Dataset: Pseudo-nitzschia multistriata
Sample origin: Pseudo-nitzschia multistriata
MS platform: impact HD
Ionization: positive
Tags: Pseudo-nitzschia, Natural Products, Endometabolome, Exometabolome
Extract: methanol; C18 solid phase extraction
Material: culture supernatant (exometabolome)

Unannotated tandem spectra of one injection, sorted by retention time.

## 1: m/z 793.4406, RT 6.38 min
strong (>30%): 793.4402
medium (5-30%): 618.5181 617.5104
weak (<5%): 791.5712 791.4081 705.3894 694.5043 693.4948 673.4874 664.4620 619.5148 495.2500 477.2306 441.2090 422.2050 399.1909 353.1431 307.1716 293.1216 263.1829 197.0552 195.0768 181.0546 179.0364 153.0204 132.1027 130.1248 123.0075

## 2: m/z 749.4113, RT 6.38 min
strong (>30%): 749.4125
medium (5-30%): 88.0678
weak (<5%): 747.5283 746.4359 699.4861 690.4693 577.4152 495.3302 495.2720 409.2131 387.1803 381.1735 363.1679 297.1148 292.1056 289.1146 265.2316 237.0886 223.0726 221.1328 211.0689 195.0748 191.1526 181.0563 180.0812 137.0211 123.0040 102.0865

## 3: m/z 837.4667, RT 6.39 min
strong (>30%): 837.4661
medium (5-30%): 173.0503
weak (<5%): 835.6279 833.6671 755.3599 737.5278 736.5354 519.2502 499.2569 478.3498 471.2164 469.2359 438.2860 391.2257 385.1743 355.1587 353.1427 331.1813 321.1231 309.1082 237.0874 174.1148 174.0525 123.0027

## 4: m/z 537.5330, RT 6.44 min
strong (>30%): 282.2619
medium (5-30%): 497.2756 397.3194 363.1633 307.0936 299.2899 283.2656 281.2776
weak (<5%): 300.2922

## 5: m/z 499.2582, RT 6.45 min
strong (>30%): 499.2642
medium (5-30%): 497.2723 237.0867 142.9041
weak (<5%): 497.4744 497.2231 441.2090 306.0868 295.1367 293.1592 267.1024 267.0678 255.0978 238.0933 235.0717 223.0699 221.0882 209.0545 205.0572 197.0471 195.0735 193.0562 183.0355 181.0535 173.0465 165.0188 160.9168 123.0040

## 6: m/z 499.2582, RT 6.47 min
strong (>30%): 499.2637
medium (5-30%): 497.2724 251.1046 237.0863 142.9050 123.0038
weak (<5%): 441.2008 419.3012 381.1859 367.1654 329.1452 311.1317 295.1377 293.1544 253.0807 237.0519 223.0699 207.0752 197.0519 195.0697 183.0377 181.0548 179.0394 177.0632 173.0505 160.9180 138.0312 137.0210

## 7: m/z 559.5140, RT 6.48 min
strong (>30%): 559.5154
medium (5-30%): 557.4413 557.3174 519.2567 313.1456 255.1048 237.0929 223.0691 209.0532 197.0489 181.0546 137.0215 123.0030
weak (<5%): 401.1757 369.1746 329.1411 317.1522 297.1183 295.1347 259.0975 253.1223 253.0832 251.1064 222.0939 173.0518 165.0207 139.0383 122.0563

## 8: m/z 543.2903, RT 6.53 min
strong (>30%): 543.2906 274.1610
medium (5-30%): 293.1779 292.1756 275.1686 142.9080
weak (<5%): 427.1987 423.3372 341.1506 311.1282 297.1169 295.1380 253.0857 237.0900 223.0707 218.0979 197.0494 195.0724 195.0337 193.0558 189.0874 181.0555 174.0609 165.0561 137.0581 137.0237 123.0017 109.0596

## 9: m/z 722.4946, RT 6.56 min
strong (>30%): 685.4372 607.3906 551.3257 495.2606
medium (5-30%): 686.4412 664.4595 663.4536 608.3942 552.3298 496.2648 439.1953
weak (<5%): 609.3974

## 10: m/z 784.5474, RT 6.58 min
strong (>30%): 124.0498 122.0589
medium (5-30%): 663.4551 608.3921 607.3911 552.3315 551.3262 495.2620 123.0609
weak (<5%): 664.4604 496.2680

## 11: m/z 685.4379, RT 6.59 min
strong (>30%): 685.4379

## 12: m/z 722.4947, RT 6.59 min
strong (>30%): 685.4376 607.3909 551.3265 495.2613
medium (5-30%): 686.4419 664.4590 663.4557 608.3946 552.3307 496.2654 439.1972
weak (<5%): 609.3984 553.3344
